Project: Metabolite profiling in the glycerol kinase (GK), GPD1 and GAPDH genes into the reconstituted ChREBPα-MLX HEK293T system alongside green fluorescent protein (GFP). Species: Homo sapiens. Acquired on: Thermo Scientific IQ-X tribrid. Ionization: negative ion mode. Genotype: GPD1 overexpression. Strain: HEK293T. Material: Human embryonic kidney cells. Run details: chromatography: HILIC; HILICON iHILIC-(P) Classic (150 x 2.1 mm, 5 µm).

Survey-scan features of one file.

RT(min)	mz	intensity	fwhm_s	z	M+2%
2.12	235.119	2.1e5	7	1	-
2.12	185.082	2.1e5	9	1	-
2.12	98.061	1.8e5	8	-	-
2.12	177.023	1.5e5	6	-	-
2.12	203.129	1.2e5	12	1	-
2.12	395.256	1.1e5	6	-	-
2.12	407.220	1.1e5	8	-	-
2.12	126.056	8.9e4	11	-	-
2.12	83.050	8.7e4	9	-	-
2.12	259.076	5.5e4	6	-	-
2.12	201.124	3.1e4	11	-	-
2.12	125.024	3.1e4	12	-	-
2.12	433.236	2.1e4	7	-	-
2.12	313.165	2.1e4	15	-	-
2.12	253.086	1.8e4	19	-	-
2.12	343.199	1.8e4	9	-	-
2.12	284.125	1.5e4	12	-	-
2.14	131.035	2.1e5	11	-	-
2.14	91.022	1.9e5	6	-	-
2.14	227.104	1.5e5	8	-	-
2.14	177.077	1.4e5	12	-	-
2.14	102.056	1.3e5	8	-	-
2.14	227.140	1.1e5	11	1	-
2.14	178.018	7.2e4	9	-	-
2.14	255.124	6.9e4	9	-	-
2.14	231.135	5.3e4	8	-	-
2.14	182.049	4.2e4	6	-	-
2.14	93.001	3.8e4	8	-	-
2.14	138.987	3.2e4	6	-	-
2.14	79.957	2.3e4	9	-	-
2.14	191.129	2.0e4	6	-	-
2.14	160.044	2.0e4	8	-	-
2.14	109.029	1.7e4	40	-	-
2.17	144.066	1.9e5	12	-	-
2.17	528.294	1.8e5	6	-	-
2.17	161.082	1.1e5	9	-	-
2.17	174.077	1.0e5	8	-	-
2.17	145.014	6.9e4	6	-	-
2.17	203.056	4.1e4	15	-	-
2.17	169.062	3.5e4	6	-	-
